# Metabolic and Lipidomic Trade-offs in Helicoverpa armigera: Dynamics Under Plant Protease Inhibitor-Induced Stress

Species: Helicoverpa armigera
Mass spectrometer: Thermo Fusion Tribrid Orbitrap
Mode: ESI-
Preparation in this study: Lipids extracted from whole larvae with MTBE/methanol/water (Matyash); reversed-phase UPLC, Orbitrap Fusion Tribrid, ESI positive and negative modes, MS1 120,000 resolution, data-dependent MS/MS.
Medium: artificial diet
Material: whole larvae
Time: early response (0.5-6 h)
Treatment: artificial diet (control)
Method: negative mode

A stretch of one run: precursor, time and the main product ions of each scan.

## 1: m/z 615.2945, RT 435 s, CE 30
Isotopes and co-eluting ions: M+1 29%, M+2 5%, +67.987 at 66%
1) mz[479.3197]=999
2) mz[547.3065]=42
3) mz[479.2802]=36
4) mz[447.9624]=16
5) mz[385.7101]=15
6) mz[410.4862]=15
7) mz[85.8856]=15
8) mz[149.1581]=15
9) mz[124.0554]=15
10) mz[347.1746]=14

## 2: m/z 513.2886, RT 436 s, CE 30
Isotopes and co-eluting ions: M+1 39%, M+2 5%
1) mz[513.2888]=999
2) mz[297.2797]=608
3) mz[104.9537]=327
4) mz[240.9288]=85
5) mz[141.9182]=62
6) mz[462.5344]=60
7) mz[112.9851]=59
8) mz[201.8252]=55
9) mz[78.9678]=50

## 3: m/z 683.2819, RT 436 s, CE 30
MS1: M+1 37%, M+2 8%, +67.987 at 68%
1) mz[479.3198]=999
2) mz[547.3079]=55
3) mz[630.7244]=19
4) mz[475.1153]=19
5) mz[392.3177]=19
6) mz[114.1560]=18
7) mz[557.2438]=18
8) mz[77.0436]=17
9) mz[150.8133]=17
10) mz[76.0367]=16

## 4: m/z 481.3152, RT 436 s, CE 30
1) mz[481.3214]=999
2) mz[409.3101]=90
3) mz[98.9557]=89
4) mz[148.8308]=81
5) mz[96.9599]=76
6) mz[148.8185]=33
7) mz[148.8439]=33
8) mz[148.8381]=30
9) mz[148.8502]=29
10) mz[148.8244]=27

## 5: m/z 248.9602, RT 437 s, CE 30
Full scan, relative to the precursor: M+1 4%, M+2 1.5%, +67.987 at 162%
1) mz[112.9854]=999
2) mz[173.4838]=56
3) mz[89.6269]=19
4) mz[88.8343]=17
5) mz[85.3405]=17
6) mz[91.2587]=16
7) mz[121.8873]=16
8) mz[104.4393]=16

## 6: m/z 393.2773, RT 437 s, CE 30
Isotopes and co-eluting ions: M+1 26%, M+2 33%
1) mz[158.2047]=999
2) mz[91.0632]=980
3) mz[212.0119]=863
4) mz[121.8521]=828
5) mz[182.1219]=804
6) mz[302.3277]=797
7) mz[275.9668]=768

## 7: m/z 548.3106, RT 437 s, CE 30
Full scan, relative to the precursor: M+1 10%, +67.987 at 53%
1) mz[480.3230]=999
2) mz[96.9597]=28
3) mz[479.3196]=27
4) mz[352.3954]=26
5) mz[278.7668]=26
6) mz[222.7461]=26
7) mz[320.0520]=24
8) mz[145.8891]=24
9) mz[263.9669]=23
10) mz[102.0778]=22

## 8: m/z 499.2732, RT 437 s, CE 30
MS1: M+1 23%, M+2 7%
1) mz[499.2731]=999
2) mz[283.2641]=675
3) mz[158.9781]=188
4) mz[226.9662]=110
5) mz[428.3729]=87
6) mz[370.8034]=67
7) mz[79.9140]=64
8) mz[156.1747]=62

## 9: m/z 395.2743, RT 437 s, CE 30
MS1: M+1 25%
1) mz[146.9385]=999
2) mz[277.1808]=566
3) mz[190.9278]=328
4) mz[174.9563]=230
5) mz[385.1373]=227
6) mz[363.1856]=224
7) mz[102.9485]=213
8) mz[279.3132]=208
9) mz[367.9409]=199

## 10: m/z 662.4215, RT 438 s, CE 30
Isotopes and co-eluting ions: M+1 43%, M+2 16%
1) mz[381.1737]=999
2) mz[129.9430]=408
3) mz[143.8256]=394
4) mz[79.9857]=387

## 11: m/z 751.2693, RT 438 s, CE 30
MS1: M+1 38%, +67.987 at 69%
1) mz[479.3198]=999
2) mz[547.3065]=172
3) mz[411.2066]=60
4) mz[112.9849]=39
5) mz[517.2875]=38
6) mz[548.7128]=36
7) mz[190.1990]=34
8) mz[154.8227]=33

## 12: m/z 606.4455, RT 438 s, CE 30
1) mz[148.8319]=999
2) mz[294.2155]=632
3) mz[293.2117]=571
4) mz[148.8385]=402
5) mz[148.8260]=347
6) mz[148.8201]=322
7) mz[296.2299]=302
8) mz[148.8439]=268
9) mz[148.8499]=258
10) mz[148.8144]=229
